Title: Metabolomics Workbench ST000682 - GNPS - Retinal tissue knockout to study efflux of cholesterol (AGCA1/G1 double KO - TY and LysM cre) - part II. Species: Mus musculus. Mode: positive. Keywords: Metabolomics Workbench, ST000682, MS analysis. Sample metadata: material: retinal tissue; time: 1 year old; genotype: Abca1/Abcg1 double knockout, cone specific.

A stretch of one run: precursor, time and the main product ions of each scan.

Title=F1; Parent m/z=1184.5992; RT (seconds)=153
  Peak m/z     height
=====================
   119.085        2.3
   397.201        4.8
   411.180        2.4
   531.273      100.0
   548.300       20.1
   581.243        3.0
   637.306       17.2
   638.306        3.0
   654.327        3.5
   659.287       13.7
   660.295        2.2
   972.476        6.4
   972.970        3.8
   974.955        5.1
   975.458        2.3
  1184.599       63.4
END

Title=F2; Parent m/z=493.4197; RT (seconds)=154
  Peak m/z     height
=====================
    59.065        2.6
   133.086        6.7
   151.097        3.4
   177.110        4.8
   195.122      100.0
   285.219        4.4
   391.340       77.6
   408.368       43.0
   476.289        2.5
END

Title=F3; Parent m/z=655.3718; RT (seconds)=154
  Peak m/z     height
=====================
   337.023        3.7
   393.086        4.0
   394.089        3.5
   470.120        2.8
   525.180        7.9
   526.183       15.8
   531.276        3.9
   581.242       17.5
   582.244       57.2
   636.278        3.0
   637.305       11.3
   638.307      100.0
   639.330        4.3
   639.961        5.0
END

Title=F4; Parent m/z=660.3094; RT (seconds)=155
  Peak m/z     height
=====================
   337.025        7.8
   338.028        4.1
   393.087        7.7
   394.090        7.0
   469.118        3.6
   470.121        5.7
   525.180       12.4
   526.185       33.7
   581.241       20.6
   582.247      100.0
   637.301        2.3
   638.309       65.2
END

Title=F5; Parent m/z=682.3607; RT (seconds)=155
  Peak m/z     height
=====================
   526.181        3.3
   581.245        3.2
   582.242       13.5
   637.306        3.2
   638.307        8.2
   660.291      100.0
   682.362       31.4
END

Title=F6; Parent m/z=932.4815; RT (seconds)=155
  Peak m/z     height
=====================
   279.159        2.2
   581.242       11.2
   582.245        2.6
   637.305      100.0
   638.311        2.4
   654.331       57.4
   660.291       26.2
   682.361       21.7
   932.484       11.1
END

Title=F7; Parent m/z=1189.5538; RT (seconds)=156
  Peak m/z     height
=====================
   531.274       35.9
   548.301        4.5
   553.255      100.0
   637.304       10.8
   654.333        3.4
  1078.564       23.8
  1189.557       73.0
END

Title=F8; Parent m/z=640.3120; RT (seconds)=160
  Peak m/z     height
=====================
   337.024       21.7
   393.086       21.3
   469.118       13.5
   525.182       51.4
   528.189        2.2
   581.244      100.0
   583.243        3.0
   584.250       12.5
   637.307       55.6
   640.316       35.3
END

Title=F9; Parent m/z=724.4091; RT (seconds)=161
  Peak m/z     height
=====================
    88.113       16.0
   695.360       33.7
   722.100        0.7
   724.410      100.0
END

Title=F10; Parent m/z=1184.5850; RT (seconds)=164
  Peak m/z     height
=====================
   397.201        5.3
   411.180        2.6
   531.273      100.0
   548.300        8.5
   637.304       21.1
   654.331        9.3
  1184.598       67.1
END

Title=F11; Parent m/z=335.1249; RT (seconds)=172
  Peak m/z     height
=====================
   149.023      100.0
   181.084        2.2
   191.071        3.0
   205.089        3.3
   207.062        2.7
   213.113        2.5
   279.096        3.6
   279.163        7.9
   303.149       32.2
   303.212        3.3
   303.289        6.2
   335.128       42.5
END

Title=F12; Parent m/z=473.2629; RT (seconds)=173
  Peak m/z     height
=====================
    59.063        9.4
   239.151        2.1
   294.317       29.7
   312.325       14.1
   335.127        6.2
   352.244        2.1
   448.318       11.2
   449.377        2.2
   466.328      100.0
   466.413        6.0
   473.265       19.1
END
